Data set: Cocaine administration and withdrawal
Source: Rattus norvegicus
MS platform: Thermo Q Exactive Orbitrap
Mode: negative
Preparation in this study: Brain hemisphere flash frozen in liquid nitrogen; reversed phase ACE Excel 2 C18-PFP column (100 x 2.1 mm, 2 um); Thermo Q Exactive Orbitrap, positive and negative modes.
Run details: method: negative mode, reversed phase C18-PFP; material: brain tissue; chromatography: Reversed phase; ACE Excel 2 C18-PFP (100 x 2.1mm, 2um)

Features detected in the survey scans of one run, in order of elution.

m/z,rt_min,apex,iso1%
804.0,0.66,2.0e4,-
199.1,0.66,1.9e4,-
788.7,0.66,1.9e4,-
701.4,0.66,1.9e4,-
362.0,0.66,1.9e4,-
740.9,0.66,1.9e4,-
570.8,0.66,1.9e4,-
652.0,0.66,1.9e4,-
609.8,0.66,1.9e4,-
684.8,0.66,1.8e4,-
441.0,0.66,1.8e4,-
576.9,0.66,1.8e4,-
914.9,0.66,1.8e4,-
489.9,0.66,1.8e4,-
766.5,0.66,1.8e4,-
274.1,0.66,1.8e4,-
449.1,0.66,1.7e4,-
938.9,0.66,1.7e4,-
316.2,0.66,1.7e4,-
256.0,0.66,1.7e4,-
578.8,0.66,1.6e4,-
210.0,0.66,1.6e4,-
743.0,0.66,1.6e4,-
527.9,0.66,1.6e4,-
212.0,0.66,1.5e4,-
445.0,0.66,1.5e4,-
487.0,0.66,1.5e4,-
590.9,0.66,1.5e4,-
730.9,0.66,1.4e4,-
521.9,0.66,1.4e4,-
493.0,0.66,1.4e4,-
517.8,0.66,1.3e4,-
427.9,0.66,1.3e4,-
802.2,0.67,3.0e4,-
400.0,0.67,2.9e4,-
488.9,0.67,2.9e4,-
313.0,0.67,2.8e4,-
439.0,0.67,2.8e4,-
813.0,0.67,2.7e4,-
407.8,0.67,2.7e4,-
656.7,0.67,2.6e4,-
828.9,0.67,2.6e4,-
796.8,0.67,2.5e4,82
642.3,0.67,2.5e4,-
542.7,0.67,2.4e4,-
599.7,0.67,2.4e4,-
861.1,0.67,2.3e4,-
649.7,0.67,2.3e4,-
423.0,0.67,2.3e4,-
457.9,0.67,2.2e4,-
771.0,0.67,2.1e4,-
858.3,0.67,2.1e4,-
511.2,0.67,2.0e4,-
324.0,0.67,2.0e4,-
694.6,0.67,2.0e4,-
648.0,0.67,2.0e4,-
799.9,0.67,2.0e4,-
885.0,0.67,1.9e4,-
710.9,0.67,1.9e4,-
768.5,0.67,1.9e4,-
635.8,0.67,1.9e4,-
312.1,0.67,1.8e4,-
453.9,0.67,1.8e4,-
696.7,0.67,1.8e4,-
840.1,0.67,1.8e4,74
426.8,0.67,1.8e4,-
724.2,0.67,1.8e4,-
526.9,0.67,1.8e4,-
584.8,0.67,1.7e4,-
856.0,0.67,1.6e4,-
784.5,0.67,1.6e4,-
602.9,0.67,1.6e4,-
488.0,0.67,1.6e4,-
419.8,0.67,1.5e4,-
954.0,0.67,1.5e4,-
680.7,0.67,1.3e4,-
793.0,0.67,1.3e4,-
425.9,0.67,1.3e4,-
989.4,0.67,1.3e4,-
561.9,0.67,1.2e4,-
282.1,0.67,1.1e4,-
431.8,0.67,3.3e4,-
598.6,0.67,3.1e4,-
622.1,0.67,2.8e4,-
614.6,0.67,2.8e4,42
658.6,0.67,2.8e4,-
910.5,0.67,2.6e4,-
416.0,0.67,2.4e4,-
880.8,0.67,2.4e4,-
799.0,0.67,2.3e4,-
370.0,0.67,2.3e4,-
849.7,0.67,2.3e4,-
987.8,0.67,2.2e4,-
475.8,0.67,2.2e4,-
423.9,0.67,2.1e4,-
815.6,0.67,2.1e4,-
389.9,0.67,2.1e4,-
837.6,0.67,2.0e4,-
422.1,0.67,2.0e4,-
561.0,0.67,2.0e4,-
